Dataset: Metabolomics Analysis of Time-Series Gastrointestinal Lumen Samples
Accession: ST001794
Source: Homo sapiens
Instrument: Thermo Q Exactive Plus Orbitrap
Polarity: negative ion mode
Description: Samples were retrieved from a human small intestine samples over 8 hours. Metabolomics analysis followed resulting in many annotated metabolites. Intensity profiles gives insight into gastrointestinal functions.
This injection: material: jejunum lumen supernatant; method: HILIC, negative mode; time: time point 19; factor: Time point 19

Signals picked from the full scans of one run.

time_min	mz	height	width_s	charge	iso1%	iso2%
13.63	94.924	3.9e5	1	-	-	-
13.63	61.987	2.1e5	1	-	-	-
13.63	75.007	7.1e4	4	-	-	-
13.64	100.932	1.9e5	6	-	-	-
13.64	140.985	7.0e4	6	-	-	-
13.65	102.955	4.2e5	3	-	-	-
13.65	61.987	2.1e5	1	-	-	-
13.66	102.955	3.9e5	0	-	-	-
13.66	192.928	6.3e4	93	-	-	-
13.66	61.987	2.1e5	2	-	-	-
13.67	140.985	7.2e4	4	-	-	-
13.68	94.924	3.9e5	1	-	-	-
13.68	100.932	2.2e5	2	-	-	-
13.69	65.013	1.6e5	2	-	-	-
13.70	94.924	4.1e5	2	-	-	-
13.71	65.013	1.4e5	2	-	-	-
13.71	75.007	7.0e4	1	-	-	-
13.71	96.921	7.3e4	37	-	-	-
13.72	75.007	6.2e4	1	-	-	-
13.73	65.013	1.5e5	1	-	-	-
13.74	61.987	2.3e5	4	-	-	-
13.74	94.924	4.0e5	1	-	-	-
13.74	102.955	3.9e5	3	-	-	-
13.74	132.866	2.0e5	4	-	-	-
13.75	65.013	1.8e5	2	-	-	-
13.77	162.838	4.1e5	5	-	-	-
13.77	116.024	7.4e4	15	-	-	-
13.78	94.924	4.6e5	2	-	-	-
13.78	132.866	1.9e5	1	-	-	-
13.78	100.932	3.1e5	7	-	-	-
13.78	75.007	7.2e4	4	-	-	-
13.79	65.013	2.1e5	1	1	4	-
13.80	315.832	6.6e4	47	-	-	-
13.80	96.921	7.6e4	2	-	-	-
13.81	132.866	1.9e5	3	-	-	-
13.81	197.807	1.6e5	35	-	-	-
13.81	195.810	1.3e5	34	-	-	-
13.81	199.804	7.7e4	27	-	-	-
13.81	255.821	2.4e5	40	-	-	-
13.81	61.987	2.4e5	2	-	-	-
13.81	259.815	7.8e4	40	-	-	-
13.82	119.945	1.5e5	11	-	-	-
13.82	75.007	7.0e4	2	-	-	-
13.83	140.985	7.7e4	6	-	-	-
13.83	61.987	2.3e5	1	-	-	-
13.83	134.893	6.6e4	9	-	-	-
13.84	104.952	1.2e5	2	-	-	-
13.84	96.921	7.9e4	2	-	-	-
13.84	257.818	2.4e5	42	-	-	-
13.84	132.866	2.0e5	1	-	-	-
13.87	132.866	2.0e5	3	-	-	-
13.87	116.024	7.7e4	2	1	7	-
13.87	75.007	7.4e4	2	-	-	-
13.89	134.893	7.8e4	3	-	-	-
13.90	61.987	2.5e5	1	-	-	-
13.90	96.921	7.8e4	5	-	-	-
13.90	94.924	4.6e5	7	-	-	-
13.91	61.987	2.6e5	2	-	-	-
13.91	65.013	1.8e5	7	-	-	-
13.91	117.927	9.9e4	28	-	-	-
13.91	115.919	2.9e5	9	-	-	-
13.92	94.924	4.5e5	3	-	-	-
13.93	82.953	6.2e4	8	-	-	-
13.94	61.987	2.6e5	1	-	-	-
13.94	132.866	1.9e5	5	-	-	-
13.95	75.007	7.1e4	5	-	-	-
13.97	94.924	4.5e5	1	-	-	-
13.97	61.987	2.7e5	2	-	-	-
13.97	117.927	9.8e4	2	-	-	-
13.98	75.007	6.2e4	1	-	-	-
13.98	134.894	6.8e4	1	-	-	-
13.99	61.987	2.7e5	2	-	-	-
13.99	75.007	7.6e4	3	-	-	-
13.99	162.838	2.2e5	11	-	-	-
13.99	96.921	7.8e4	1	-	-	-
14.00	94.924	4.8e5	4	-	-	-
14.01	65.013	1.9e5	2	-	-	-
14.01	144.922	1.8e5	20	-	-	-
14.01	61.987	2.8e5	1	-	-	-
14.01	132.866	1.9e5	5	-	-	-
14.01	96.921	8.0e4	2	-	-	-
14.03	61.987	2.9e5	1	-	-	-
14.05	61.987	2.7e5	1	-	-	-
14.05	101.023	6.4e4	7	-	-	-
14.05	100.932	4.9e5	1	-	-	-
14.07	115.919	4.2e5	8	-	-	-
14.07	61.987	2.9e5	3	-	-	-
14.07	121.943	5.8e4	7	-	-	-
14.08	94.924	4.8e5	2	-	-	-
14.08	65.013	1.8e5	5	-	-	-
14.10	94.924	4.7e5	1	-	-	-
14.11	144.922	1.9e5	4	-	-	-
14.14	144.922	2.1e5	1	-	-	-
14.16	96.921	8.7e4	8	-	-	-
14.18	96.959	9.1e4	11	-	-	-
14.18	268.800	5.8e4	51	-	-	-
14.19	65.013	2.2e5	6	-	-	-
14.20	94.924	5.1e5	4	-	-	-
14.20	61.987	3.3e5	4	-	-	-
14.20	96.921	8.8e4	1	-	-	-
14.21	94.924	5.1e5	3	-	-	-
14.21	132.866	1.7e5	5	-	-	-
14.21	75.007	6.7e4	3	-	-	-
14.22	65.013	1.9e5	2	-	-	-
14.22	96.921	8.3e4	2	-	-	-
14.25	115.919	5.6e5	3	-	-	-
14.25	119.945	1.8e5	40	-	-	-
14.25	102.955	2.7e5	10	-	-	-
14.26	94.924	4.9e5	1	-	-	-
14.27	101.023	5.8e4	2	-	-	-
14.28	96.921	8.8e4	4	-	-	-
14.28	121.942	6.3e4	14	-	-	-
14.29	94.924	5.2e5	2	-	-	-
14.29	61.987	3.5e5	7	-	-	-
14.29	101.932	1.1e5	18	-	-	-
14.30	132.866	1.6e5	4	-	-	-
14.30	65.013	2.6e5	5	-	-	-
14.30	85.003	8.8e4	38	-	-	-
14.30	104.952	8.4e4	3	-	-	-
14.31	96.921	8.7e4	1	-	-	-
14.31	75.007	7.2e4	4	-	-	-
14.32	101.023	6.1e4	4	-	-	-
14.33	65.013	2.2e5	2	-	-	-
14.33	101.932	1.3e5	2	1	9	-
14.33	87.007	5.9e4	5	-	-	-
14.34	94.924	4.9e5	4	-	-	-
14.35	101.932	1.3e5	1	-	-	-
14.35	104.952	8.3e4	1	-	-	-
14.36	61.987	3.9e5	4	-	-	-
14.36	101.932	1.4e5	1	-	-	-
14.36	104.952	8.6e4	1	-	-	-
14.37	104.952	8.0e4	1	-	-	-
14.37	75.007	7.2e4	5	-	-	-
14.39	144.922	3.6e5	11	-	-	-
14.39	132.866	1.4e5	2	-	-	-
14.39	96.959	7.2e4	3	-	-	-
14.39	61.987	3.8e5	2	-	-	-
14.39	104.952	7.7e4	3	-	-	-
14.40	101.023	6.5e4	8	-	-	-
14.41	94.924	4.9e5	3	-	-	-
14.41	65.013	2.6e5	8	-	-	-
14.42	61.987	3.9e5	2	-	-	-
14.43	132.866	1.5e5	2	-	-	-
14.43	140.985	1.2e5	36	-	-	-
14.44	121.028	6.8e4	11	-	-	-
14.44	87.007	6.3e4	7	-	-	-
14.45	61.987	3.9e5	2	-	-	-
14.45	104.952	7.0e4	4	-	-	-
14.46	84.008	1.1e5	5	-	-	-
14.46	85.003	8.2e4	4	-	-	-
14.46	140.985	1.2e5	3	-	-	-
14.46	82.953	1.1e5	31	-	-	-
14.46	75.007	7.4e4	6	-	-	-
14.46	96.959	9.7e4	3	-	-	-
14.47	94.924	4.8e5	2	-	-	-
14.48	84.008	1.4e5	4	-	-	-
14.49	94.924	4.8e5	3	-	-	-
14.49	61.987	3.8e5	3	-	-	-
14.49	134.893	2.3e5	4	-	-	-
14.49	160.934	1.8e5	39	-	-	-
14.50	150.885	8.4e4	47	-	-	-
14.50	75.007	7.4e4	2	-	-	-
14.52	134.893	2.4e5	2	-	-	-
14.53	94.924	4.8e5	1	-	-	-
14.53	61.987	3.6e5	1	-	-	-
14.53	132.866	1.3e5	3	-	-	-
14.54	102.955	1.7e5	2	-	-	-
14.55	61.987	3.7e5	4	-	-	-
14.55	101.932	2.5e5	11	-	-	-
14.56	94.924	4.9e5	2	-	-	-
14.56	160.934	1.9e5	3	-	-	-
14.56	84.008	1.4e5	2	-	-	-
14.56	121.028	6.6e4	7	-	-	-
14.57	87.007	5.9e4	4	-	-	-
14.57	132.866	1.2e5	3	-	-	-
14.57	102.955	1.5e5	2	-	-	-
14.58	84.008	1.9e5	3	1	4	-
14.58	96.921	8.6e4	2	-	-	-
14.58	75.007	8.5e4	3	-	-	-
14.58	101.932	2.7e5	2	-	-	-
14.58	96.959	1.1e5	7	-	-	-
14.58	85.003	9.5e4	2	-	-	-
14.58	116.024	9.2e4	44	-	-	-
14.59	160.934	1.6e5	1	-	-	-
14.59	65.013	3.0e5	14	-	-	-
14.59	101.932	2.2e5	1	-	-	-
14.59	96.921	8.5e4	2	-	-	-
14.60	134.893	2.8e5	1	-	-	-
14.60	75.007	8.1e4	2	-	-	-
14.60	89.023	2.6e5	2	-	-	-
14.61	98.938	1.1e5	14	-	-	-
14.61	102.955	1.5e5	2	-	-	-
14.62	84.008	1.2e5	2	-	-	-
14.63	94.924	4.6e5	1	-	-	-
14.63	134.893	3.0e5	4	-	-	-
14.63	117.927	1.6e5	41	-	-	-
14.63	132.866	1.3e5	2	-	-	-
14.63	114.933	7.7e4	10	-	-	-
14.64	82.953	1.1e5	20	-	-	-
14.64	61.987	3.6e5	3	-	-	-
